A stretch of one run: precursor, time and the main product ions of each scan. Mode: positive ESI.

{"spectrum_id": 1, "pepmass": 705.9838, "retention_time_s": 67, "masses": [112.957, 357.202, 380.832, 392.922, 443.711, 485.829, 503.808, 540.010, 553.779, 602.027, 603.013, 603.059, 619.888, 622.043, 644.010, 645.024, 685.958, 705.987], "heights": [15, 9, 10, 12, 9, 17, 10, 9, 10, 19, 11, 14, 10, 10, 100, 17, 9, 26]}

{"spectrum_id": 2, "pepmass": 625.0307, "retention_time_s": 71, "masses": [477.989, 540.006, 558.016, 622.029, 623.031], "heights": [4, 15, 4, 100, 19]}

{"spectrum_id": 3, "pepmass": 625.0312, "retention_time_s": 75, "masses": [477.989, 540.005, 558.015, 622.029, 623.032], "heights": [5, 14, 4, 100, 17]}

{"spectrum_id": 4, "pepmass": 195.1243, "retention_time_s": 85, "masses": [79.059, 80.025, 81.071, 91.055, 107.048, 135.045, 135.092, 136.047, 138.950, 138.994, 145.015, 148.077, 151.937, 151.958, 162.062, 168.057, 170.911, 186.938], "heights": [7, 9, 8, 9, 55, 100, 9, 19, 9, 8, 8, 8, 8, 12, 10, 7, 8, 9]}

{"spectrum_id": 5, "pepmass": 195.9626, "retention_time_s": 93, "masses": [83.927, 91.056, 98.060, 100.080, 105.954, 107.048, 118.924, 125.111, 135.045, 135.084, 136.046, 139.961, 145.018, 151.042, 154.076, 155.116, 157.959, 174.978], "heights": [10, 23, 10, 9, 7, 30, 8, 7, 100, 9, 14, 7, 11, 7, 9, 11, 9, 9]}

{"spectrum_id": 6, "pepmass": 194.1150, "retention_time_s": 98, "masses": [84.960, 93.977, 107.048, 108.054, 109.957, 116.972, 118.042, 132.993, 135.045, 136.045, 138.961, 149.099, 158.881, 162.903, 164.060, 171.912, 172.951, 177.051], "heights": [13, 8, 40, 19, 9, 8, 7, 8, 100, 6, 8, 10, 9, 7, 10, 6, 8, 7]}

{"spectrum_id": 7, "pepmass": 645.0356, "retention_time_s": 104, "masses": [248.977, 344.966, 366.776, 381.005, 387.812, 414.508, 420.823, 421.828, 438.060, 444.773, 465.110, 465.201, 476.480, 495.236, 514.740, 519.887, 599.114, 639.924], "heights": [68, 52, 60, 52, 58, 57, 63, 62, 65, 63, 58, 55, 88, 100, 63, 73, 78, 62]}

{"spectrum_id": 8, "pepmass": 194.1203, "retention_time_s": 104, "masses": [84.956, 90.948, 95.050, 98.061, 106.074, 107.050, 110.059, 118.953, 126.969, 135.045, 136.046, 150.014, 150.052, 151.036, 154.077, 167.059, 188.930, 192.061], "heights": [7, 6, 12, 11, 5, 48, 7, 7, 6, 100, 5, 7, 8, 5, 10, 11, 7, 10]}

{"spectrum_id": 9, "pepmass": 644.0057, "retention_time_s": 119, "masses": [193.002, 219.086, 346.066, 376.249, 448.772, 448.863, 496.924, 517.991, 536.343, 538.755, 582.875, 597.962, 602.033, 603.021, 604.026, 641.453, 644.012], "heights": [5, 3, 4, 12, 3, 4, 5, 4, 3, 2, 5, 3, 12, 5, 3, 4, 100]}

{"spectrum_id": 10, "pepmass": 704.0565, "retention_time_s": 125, "masses": [83.058, 164.924, 269.040, 321.046, 391.397, 423.010, 452.783, 475.077, 517.944, 571.070, 599.966, 601.968, 602.027, 603.037, 622.024, 644.008, 644.876, 645.019], "heights": [8, 10, 7, 7, 11, 7, 8, 8, 9, 10, 9, 10, 7, 7, 11, 100, 10, 23]}

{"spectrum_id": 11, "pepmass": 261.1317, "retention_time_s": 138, "masses": [76.927, 95.009, 109.065, 110.975, 120.079, 127.008, 136.918, 139.002, 159.080, 174.996, 187.068, 187.927, 191.044, 198.871, 205.943, 214.002, 215.945, 261.133], "heights": [7, 10, 9, 8, 8, 9, 8, 14, 8, 13, 11, 8, 8, 10, 12, 8, 10, 100]}

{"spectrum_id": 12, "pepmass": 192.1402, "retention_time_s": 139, "masses": [80.946, 81.034, 84.959, 85.936, 97.009, 103.952, 105.068, 107.050, 120.079, 134.950, 135.044, 150.937, 151.118, 162.078, 175.100, 175.924, 183.924, 188.923], "heights": [5, 9, 6, 4, 5, 5, 6, 42, 5, 5, 100, 4, 7, 5, 6, 5, 5, 5]}

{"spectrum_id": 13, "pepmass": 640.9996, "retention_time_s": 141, "masses": [145.059, 155.089, 254.067, 327.695, 339.215, 387.806, 436.914, 453.282, 485.724, 496.971, 519.727, 551.522, 566.244, 572.206, 602.022, 603.086, 619.371, 624.038], "heights": [14, 13, 14, 16, 28, 16, 15, 16, 14, 18, 17, 16, 14, 21, 100, 17, 14, 14]}

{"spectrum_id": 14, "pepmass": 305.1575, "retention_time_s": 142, "masses": [84.960, 133.003, 140.985, 150.921, 152.864, 152.987, 162.046, 186.925, 199.942, 204.935, 245.053, 259.057, 259.196, 262.014, 263.847, 264.128, 290.901, 305.155], "heights": [11, 8, 8, 10, 7, 8, 10, 8, 7, 8, 11, 11, 11, 11, 8, 8, 14, 100]}

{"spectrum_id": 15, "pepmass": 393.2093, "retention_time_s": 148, "masses": [84.046, 112.081, 120.081, 136.926, 163.029, 204.888, 208.866, 242.818, 248.845, 279.921, 289.981, 290.984, 327.234, 331.180, 340.116, 345.149, 355.820, 393.211], "heights": [7, 7, 9, 9, 8, 9, 7, 8, 11, 11, 10, 9, 10, 10, 8, 7, 8, 100]}

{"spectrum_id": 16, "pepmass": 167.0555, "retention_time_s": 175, "masses": [75.025, 77.032, 78.043, 81.069, 84.959, 91.057, 102.970, 119.966, 120.081, 122.086, 123.043, 124.005, 124.090, 133.018, 134.062, 150.045, 150.857, 151.026], "heights": [7, 7, 9, 6, 100, 7, 11, 5, 11, 7, 7, 5, 5, 12, 7, 6, 6, 28]}

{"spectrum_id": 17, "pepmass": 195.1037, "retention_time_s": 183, "masses": [83.977, 91.053, 98.976, 99.976, 105.044, 106.980, 107.050, 108.055, 114.939, 118.918, 135.044, 136.052, 136.932, 138.055, 140.952, 154.942, 161.900, 195.106], "heights": [7, 6, 7, 8, 6, 6, 43, 7, 5, 5, 100, 11, 5, 8, 6, 5, 7, 6]}

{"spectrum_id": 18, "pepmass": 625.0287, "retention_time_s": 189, "masses": [477.992, 540.006, 558.017, 622.029, 623.032], "heights": [6, 15, 4, 100, 20]}

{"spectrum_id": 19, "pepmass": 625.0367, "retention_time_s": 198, "masses": [477.989, 540.006, 558.016, 622.028, 623.031], "heights": [5, 13, 4, 100, 19]}

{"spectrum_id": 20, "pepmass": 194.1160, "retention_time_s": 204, "masses": [79.056, 86.008, 91.054, 94.079, 107.049, 108.050, 113.967, 125.964, 135.044, 136.050, 136.958, 137.048, 141.978, 147.056, 152.951, 169.075, 174.876, 194.119], "heights": [9, 7, 8, 8, 48, 16, 7, 7, 100, 6, 8, 7, 8, 8, 7, 7, 8, 8]}

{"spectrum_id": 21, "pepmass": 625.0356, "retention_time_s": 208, "masses": [477.991, 540.007, 558.016, 622.029, 623.031], "heights": [6, 13, 4, 100, 18]}

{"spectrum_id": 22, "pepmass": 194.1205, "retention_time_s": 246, "masses": [77.039, 79.056, 83.944, 92.901, 98.983, 107.048, 108.054, 113.938, 114.969, 124.117, 135.044, 136.051, 144.924, 149.114, 150.935, 178.923, 185.944, 194.119], "heights": [6, 8, 6, 6, 8, 37, 7, 6, 7, 6, 100, 8, 7, 7, 6, 7, 7, 11]}

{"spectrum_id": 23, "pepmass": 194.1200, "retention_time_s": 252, "masses": [82.038, 85.062, 90.901, 105.030, 107.049, 108.054, 113.934, 129.948, 133.065, 135.044, 136.053, 140.947, 142.941, 147.037, 159.993, 183.914, 192.114, 194.120], "heights": [5, 5, 5, 7, 66, 4, 6, 4, 7, 100, 7, 5, 6, 4, 6, 5, 5, 13]}

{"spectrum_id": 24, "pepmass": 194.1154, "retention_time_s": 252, "masses": [77.037, 85.042, 97.006, 104.031, 107.050, 109.057, 121.092, 128.964, 133.066, 135.044, 136.051, 144.993, 148.082, 149.066, 168.947, 170.964, 172.113, 194.117], "heights": [5, 5, 4, 4, 55, 5, 5, 5, 5, 100, 6, 6, 4, 5, 6, 9, 5, 14]}

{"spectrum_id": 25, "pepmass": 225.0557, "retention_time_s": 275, "masses": [81.069, 83.088, 84.958, 90.946, 95.086, 101.947, 124.971, 152.068, 162.009, 179.963, 190.021, 191.004, 192.995, 207.034, 208.034, 209.011, 209.032, 223.111], "heights": [55, 16, 43, 16, 30, 18, 23, 15, 16, 19, 14, 61, 31, 100, 24, 22, 14, 16]}

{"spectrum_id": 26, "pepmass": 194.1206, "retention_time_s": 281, "masses": [79.054, 84.958, 89.042, 90.045, 93.070, 107.049, 108.053, 117.033, 125.037, 126.101, 133.026, 135.045, 136.046, 136.075, 154.944, 170.929, 174.880, 194.117], "heights": [6, 7, 5, 5, 5, 60, 6, 6, 9, 6, 6, 100, 5, 5, 5, 5, 6, 13]}

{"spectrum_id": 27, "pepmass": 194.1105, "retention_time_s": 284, "masses": [77.037, 84.960, 90.904, 98.092, 107.049, 108.054, 114.964, 117.942, 118.951, 120.086, 122.969, 135.045, 136.051, 147.001, 150.895, 177.037, 183.915, 188.918], "heights": [8, 7, 8, 6, 40, 9, 11, 8, 10, 8, 6, 100, 30, 8, 7, 8, 10, 6]}

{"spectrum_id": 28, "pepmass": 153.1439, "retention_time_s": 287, "masses": [79.053, 84.959, 92.904, 96.065, 98.084, 110.010, 113.940, 115.007, 118.920, 125.108, 126.112, 127.086, 131.921, 134.062, 153.140], "heights": [10, 16, 20, 10, 15, 5, 6, 6, 8, 9, 8, 10, 9, 8, 100]}

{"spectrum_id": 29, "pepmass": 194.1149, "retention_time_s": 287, "masses": [84.958, 90.907, 101.946, 107.050, 115.999, 119.033, 135.045, 136.042, 137.047, 148.058, 151.103, 152.936, 194.117], "heights": [4, 8, 6, 41, 7, 8, 100, 13, 14, 10, 5, 6, 13]}

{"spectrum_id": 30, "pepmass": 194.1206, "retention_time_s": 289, "masses": [84.959, 90.906, 98.062, 105.071, 107.049, 108.051, 109.001, 127.005, 133.060, 135.045, 135.921, 136.050, 147.055, 151.070, 156.941, 161.917, 186.932, 194.118], "heights": [15, 6, 5, 5, 81, 9, 7, 5, 5, 100, 4, 4, 6, 5, 5, 6, 7, 5]}

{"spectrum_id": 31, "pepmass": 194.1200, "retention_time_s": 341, "masses": [98.987, 101.949, 107.049, 111.925, 120.937, 121.032, 126.958, 128.972, 135.044, 136.040, 150.937, 183.908, 183.930, 194.117], "heights": [6, 6, 37, 7, 6, 7, 5, 6, 100, 7, 8, 6, 5, 17]}

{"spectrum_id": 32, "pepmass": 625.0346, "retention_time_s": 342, "masses": [540.004, 622.029, 623.032], "heights": [12, 100, 17]}

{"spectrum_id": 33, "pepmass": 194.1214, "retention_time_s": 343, "masses": [85.944, 107.049, 108.050, 111.945, 125.994, 135.044, 136.050, 136.934, 137.054, 140.949, 151.937, 167.992, 173.077, 178.922], "heights": [6, 47, 7, 6, 9, 100, 8, 11, 9, 9, 8, 4, 6, 6]}

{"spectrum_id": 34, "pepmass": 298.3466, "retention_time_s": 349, "masses": [80.951, 84.960, 90.977, 97.066, 102.130, 113.966, 131.085, 134.927, 176.941, 183.915, 186.222, 193.990, 201.009, 207.025, 228.943, 240.926, 269.885, 287.122], "heights": [13, 11, 14, 14, 21, 12, 12, 13, 17, 12, 100, 13, 13, 12, 18, 11, 17, 13]}

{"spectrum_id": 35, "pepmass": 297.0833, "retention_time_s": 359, "masses": [136.957, 143.998, 151.148, 217.861, 225.045, 227.042, 237.109, 248.992, 249.990, 265.022, 266.019, 266.999, 276.993, 281.059, 282.055, 283.030, 284.037, 285.026], "heights": [7, 7, 7, 8, 17, 8, 7, 13, 9, 43, 12, 45, 7, 63, 20, 100, 26, 20]}

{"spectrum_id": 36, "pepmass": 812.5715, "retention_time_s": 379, "masses": [80.947, 157.086, 184.076, 193.062, 204.937, 317.219, 322.900, 365.138, 366.980, 381.147, 381.234, 411.946, 535.081, 552.540, 553.538, 581.153, 606.913, 661.591], "heights": [21, 12, 100, 11, 10, 17, 12, 10, 10, 13, 12, 10, 10, 69, 42, 10, 10, 10]}

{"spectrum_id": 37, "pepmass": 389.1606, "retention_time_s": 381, "masses": [91.055, 153.012, 211.026, 212.030, 229.033, 230.033, 247.046, 248.048, 271.042, 287.056, 288.052, 289.047, 302.071, 305.067, 306.063, 307.040, 323.076, 325.067], "heights": [34, 7, 17, 14, 34, 17, 100, 8, 7, 33, 9, 9, 7, 25, 10, 11, 57, 7]}

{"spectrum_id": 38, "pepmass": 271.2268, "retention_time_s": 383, "masses": [83.088, 85.098, 102.126, 126.967, 173.099, 186.219, 191.042, 197.130, 220.952, 230.040, 254.016], "heights": [65, 55, 64, 42, 49, 100, 47, 61, 69, 45, 49]}

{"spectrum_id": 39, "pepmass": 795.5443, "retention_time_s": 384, "masses": [136.969, 228.895, 317.039, 320.864, 332.807, 392.205, 459.187, 536.497, 538.365, 538.516, 626.961, 658.996, 666.371, 686.821, 686.970, 738.248, 751.951, 795.541], "heights": [11, 10, 10, 13, 10, 10, 10, 10, 11, 100, 10, 11, 10, 11, 10, 10, 12, 93]}

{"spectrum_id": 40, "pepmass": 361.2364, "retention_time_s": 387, "masses": [77.007, 93.068, 96.996, 164.043, 184.890, 200.925, 247.898, 249.109, 257.022, 361.238], "heights": [6, 5, 6, 6, 11, 3, 7, 10, 6, 100]}

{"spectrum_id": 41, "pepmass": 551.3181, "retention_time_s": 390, "masses": [135.081, 172.958, 184.988, 208.017, 240.097, 247.850, 266.125, 301.214, 303.139, 351.820, 394.290, 423.055, 467.003, 477.284, 492.028, 548.360, 548.856, 551.318], "heights": [10, 9, 8, 8, 7, 9, 11, 10, 7, 7, 9, 7, 8, 8, 7, 8, 10, 100]}

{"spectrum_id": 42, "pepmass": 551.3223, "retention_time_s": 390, "masses": [86.910, 111.121, 172.004, 179.070, 191.061, 258.113, 284.809, 285.042, 288.179, 291.149, 297.043, 308.182, 373.081, 384.211, 394.256, 439.976, 487.241, 551.323], "heights": [9, 9, 9, 14, 10, 10, 9, 12, 13, 15, 9, 15, 10, 9, 9, 9, 9, 100]}

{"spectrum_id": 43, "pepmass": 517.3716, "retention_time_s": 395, "masses": [128.952, 143.003, 149.068, 163.897, 184.063, 213.050, 229.089, 230.936, 233.051, 284.812, 310.264, 317.118, 409.804, 422.995, 463.305, 474.447, 499.333, 517.370], "heights": [9, 6, 5, 5, 7, 11, 5, 7, 5, 5, 5, 10, 7, 8, 7, 11, 8, 100]}

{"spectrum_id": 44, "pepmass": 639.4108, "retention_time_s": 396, "masses": [81.068, 124.974, 162.912, 170.093, 184.070, 243.043, 252.877, 286.165, 315.198, 368.983, 375.196, 377.823, 389.242, 414.796, 441.127, 575.012, 635.755, 639.410], "heights": [4, 7, 6, 4, 5, 5, 5, 6, 5, 5, 5, 6, 5, 6, 5, 5, 6, 100]}

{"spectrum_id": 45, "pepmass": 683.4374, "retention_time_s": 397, "masses": [133.082, 176.026, 176.980, 251.173, 299.046, 309.030, 347.791, 374.310, 390.048, 399.345, 403.093, 409.272, 441.014, 441.336, 487.291, 504.677, 594.101, 683.439], "heights": [10, 13, 6, 6, 9, 8, 8, 7, 7, 9, 11, 8, 7, 6, 7, 6, 7, 100]}

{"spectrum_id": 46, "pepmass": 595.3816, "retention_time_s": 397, "masses": [140.108, 213.058, 223.124, 227.130, 269.814, 310.832, 311.299, 319.218, 323.262, 363.253, 391.463, 394.277, 456.159, 471.103, 518.234, 525.520, 558.039, 595.381], "heights": [10, 8, 8, 8, 6, 8, 12, 7, 8, 7, 10, 9, 7, 7, 7, 9, 7, 100]}

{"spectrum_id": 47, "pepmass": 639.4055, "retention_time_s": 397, "masses": [80.949, 125.002, 135.064, 145.102, 182.890, 185.055, 209.075, 215.087, 268.822, 301.139, 320.202, 405.196, 424.022, 460.695, 468.956, 537.438, 541.607, 639.409], "heights": [7, 8, 7, 8, 9, 8, 9, 8, 8, 7, 9, 8, 8, 10, 7, 8, 8, 100]}

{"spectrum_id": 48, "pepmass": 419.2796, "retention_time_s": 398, "masses": [80.946, 115.966, 128.954, 142.061, 149.024, 184.883, 185.887, 198.039, 209.083, 254.158, 257.177, 263.122, 277.210, 295.140, 302.908, 385.218, 417.267, 419.282], "heights": [14, 11, 10, 14, 24, 27, 11, 9, 13, 12, 10, 12, 9, 18, 10, 18, 10, 100]}

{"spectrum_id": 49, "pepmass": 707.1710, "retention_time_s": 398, "masses": [86.097, 125.000, 184.074, 185.074, 707.170], "heights": [4, 6, 100, 10, 18]}

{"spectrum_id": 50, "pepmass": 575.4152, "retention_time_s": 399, "masses": [90.973, 110.072, 181.081, 245.118, 250.085, 264.259, 286.836, 289.147, 291.226, 351.219, 385.181, 400.745, 437.176, 443.409, 445.233, 517.287, 573.255, 575.409], "heights": [4, 7, 5, 5, 5, 7, 5, 5, 6, 6, 5, 4, 6, 6, 5, 5, 5, 100]}

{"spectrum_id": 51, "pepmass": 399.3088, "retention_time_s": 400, "masses": [80.949, 81.067, 95.081, 115.964, 123.121, 128.977, 142.986, 175.008, 184.073, 209.080, 242.928, 247.161, 255.170, 311.295, 329.969, 343.228, 397.295, 399.308], "heights": [3, 4, 4, 4, 6, 4, 5, 4, 5, 5, 4, 4, 4, 6, 5, 4, 6, 100]}

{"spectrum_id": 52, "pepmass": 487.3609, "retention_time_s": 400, "masses": [85.100, 117.960, 119.952, 142.968, 193.879, 213.010, 235.880, 241.045, 280.896, 283.259, 284.815, 315.195, 324.879, 369.828, 383.746, 388.883, 485.341, 487.358], "heights": [7, 3, 3, 4, 4, 4, 3, 3, 3, 4, 4, 3, 3, 5, 3, 4, 12, 100]}

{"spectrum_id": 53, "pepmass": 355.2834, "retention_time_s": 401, "masses": [81.000, 97.048, 105.036, 119.048, 133.070, 133.089, 163.036, 175.120, 177.092, 186.992, 259.863, 264.275, 311.353, 313.224, 339.147, 352.798, 353.275, 355.281], "heights": [4, 5, 4, 10, 12, 4, 6, 5, 5, 4, 5, 6, 5, 9, 6, 4, 6, 100]}

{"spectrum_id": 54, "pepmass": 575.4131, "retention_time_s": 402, "masses": [89.060, 93.072, 140.067, 175.075, 196.020, 226.956, 232.904, 274.858, 334.280, 351.214, 377.271, 407.184, 425.219, 458.341, 468.162, 573.040, 573.385, 575.411], "heights": [2, 2, 1, 2, 2, 2, 2, 3, 2, 2, 2, 2, 2, 2, 1, 2, 3, 100]}

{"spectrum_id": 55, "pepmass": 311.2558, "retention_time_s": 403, "masses": [88.078, 123.085, 125.021, 135.118, 154.121, 160.037, 167.115, 168.108, 175.987, 184.888, 196.962, 209.152, 215.181, 218.866, 230.145, 234.883, 268.099, 311.254], "heights": [9, 9, 9, 11, 16, 10, 11, 14, 9, 33, 10, 11, 12, 18, 12, 10, 10, 100]}

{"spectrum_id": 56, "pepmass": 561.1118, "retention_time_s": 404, "masses": [127.073, 165.055, 214.827, 231.048, 264.877, 279.142, 295.106, 295.944, 299.300, 302.799, 339.068, 351.971, 418.202, 421.243, 427.159, 453.158, 558.404, 561.109], "heights": [7, 8, 6, 5, 7, 6, 5, 6, 8, 8, 5, 7, 5, 5, 9, 6, 7, 100]}

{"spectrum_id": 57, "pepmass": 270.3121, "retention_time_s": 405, "masses": [93.069, 100.075, 102.129, 119.088, 126.978, 140.155, 146.108, 166.132, 174.971, 184.206, 186.221, 186.963, 256.174, 257.108, 268.051, 270.315], "heights": [3, 6, 5, 3, 4, 5, 4, 5, 3, 5, 32, 3, 5, 2, 3, 100]}

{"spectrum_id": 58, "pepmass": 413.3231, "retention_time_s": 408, "masses": [80.948, 83.049, 95.085, 97.101, 115.963, 121.101, 153.130, 198.885, 231.086, 259.115, 265.030, 272.937, 357.143, 357.202, 383.170, 394.132, 411.308, 413.324], "heights": [7, 11, 6, 6, 6, 7, 6, 5, 12, 9, 7, 6, 6, 5, 6, 6, 14, 100]}

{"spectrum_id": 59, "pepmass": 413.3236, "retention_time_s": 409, "masses": [86.097, 124.987, 149.131, 154.965, 161.102, 166.982, 170.028, 175.034, 189.973, 269.984, 272.942, 375.284, 379.115, 410.423, 411.086, 411.298, 413.321], "heights": [8, 7, 6, 7, 9, 6, 7, 8, 6, 5, 7, 9, 3, 6, 6, 14, 100]}

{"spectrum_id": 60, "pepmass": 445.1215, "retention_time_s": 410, "masses": [141.024, 147.062, 149.043, 168.059, 178.044, 225.048, 230.894, 277.916, 282.880, 288.128, 324.980, 346.961, 359.036, 363.243, 367.819, 379.235, 443.258, 443.336], "heights": [6, 7, 7, 6, 6, 11, 5, 5, 7, 7, 5, 5, 7, 5, 5, 5, 5, 100]}

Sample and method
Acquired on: maXis
This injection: method: polar C18 reverse phase, positive ESI, maXis Q-ToF; run type: blank
Project: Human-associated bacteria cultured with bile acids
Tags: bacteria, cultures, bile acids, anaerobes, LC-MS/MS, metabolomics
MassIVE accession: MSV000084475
